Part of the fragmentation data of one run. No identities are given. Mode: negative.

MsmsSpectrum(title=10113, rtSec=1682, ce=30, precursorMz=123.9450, ms2=[(106.6401, 100), (53.3357, 100), (95.0447, 96), (58.5788, 94), (62.2159, 91), (106.0865, 90)])

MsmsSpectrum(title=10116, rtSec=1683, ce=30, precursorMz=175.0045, ms2=[(146.9594, 100), (130.9427, 75), (101.0037, 45), (146.0258, 42), (100.0069, 26), (145.0284, 18), (72.9918, 12), (103.9189, 11), (75.0075, 9), (118.9647, 7), (132.0338, 5), (117.0353, 5), (130.0180, 4), (116.0390, 2), (87.9237, 2), (104.9260, 2)])

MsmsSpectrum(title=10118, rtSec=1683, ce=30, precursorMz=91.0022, ms2=[(71.3403, 100), (53.3949, 50), (67.8742, 46)])

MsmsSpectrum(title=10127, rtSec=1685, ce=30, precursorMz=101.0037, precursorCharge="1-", ms2=[(101.0034, 100), (57.0333, 8), (57.8943, 8), (52.9477, 7)])

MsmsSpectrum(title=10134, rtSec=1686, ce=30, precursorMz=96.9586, ms2=[(96.9584, 100), (78.9574, 40), (79.9557, 4), (71.4296, 2)])

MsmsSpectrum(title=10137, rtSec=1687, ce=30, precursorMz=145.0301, ms2=[(145.0300, 100), (87.0244, 25), (101.0036, 20), (103.9190, 8)])

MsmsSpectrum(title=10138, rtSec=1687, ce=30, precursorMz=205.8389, ms2=[(157.8622, 100), (125.8719, 77), (161.8492, 49), (160.8403, 40), (131.0137, 14), (75.0074, 10), (202.9270, 9), (101.0036, 9), (176.9703, 9), (101.9235, 7), (103.9190, 7), (162.9819, 6), (159.0083, 6), (72.9916, 5), (87.9237, 5), (100.0068, 4), (130.0180, 3), (205.8398, 3), (155.8663, 3), (176.0361, 3), (146.9372, 3), (113.9351, 3)])

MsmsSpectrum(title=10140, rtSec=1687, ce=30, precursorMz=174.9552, ms2=[(146.9592, 100), (130.9427, 64), (101.0036, 50), (146.0259, 29), (100.0079, 26), (145.0284, 17), (72.9916, 14), (103.9189, 11), (75.0075, 9), (118.9647, 9), (117.0353, 4), (130.0180, 2), (104.9260, 2), (87.0244, 2)])

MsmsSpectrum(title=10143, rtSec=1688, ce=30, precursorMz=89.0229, ms2=[(89.0233, 100), (71.6758, 17), (60.9915, 11), (87.0074, 8), (63.4373, 7), (70.5182, 7), (58.2616, 7), (57.5909, 7)])

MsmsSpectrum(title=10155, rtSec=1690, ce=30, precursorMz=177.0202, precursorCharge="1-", ms2=[(101.0035, 100), (146.0256, 33), (175.0036, 17), (133.0306, 15), (100.0076, 15), (141.8675, 9), (177.0193, 9), (131.0148, 7), (118.8983, 6), (115.9193, 4), (103.9190, 3), (92.9947, 3), (147.0285, 3), (90.9320, 3), (134.0246, 2), (132.0338, 2), (113.0008, 2)])

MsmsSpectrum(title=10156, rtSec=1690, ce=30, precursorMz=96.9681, ms2=[(78.9574, 100), (79.9556, 9), (69.9399, 2)])

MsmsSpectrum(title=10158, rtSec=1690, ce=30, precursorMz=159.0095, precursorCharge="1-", ms2=[(159.0102, 100), (101.0036, 16), (100.0077, 5), (130.9824, 4), (141.8672, 2), (115.0190, 1), (71.9784, 1), (102.9868, 1), (97.0644, 1), (73.8768, 1)])

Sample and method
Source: Homo sapiens
Mass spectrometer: Agilent 6545 QTOF
Sample: extract: 80% methanol; genotype: KDM2B knockdown (shKDM2B); material: breast cancer cells; strain: MDA-MB-231; chromatography: Reversed phase; Agilent InfityLab Poroshell 120 SB-C18 (100 x 2.1mm, 2.7um)
Dataset: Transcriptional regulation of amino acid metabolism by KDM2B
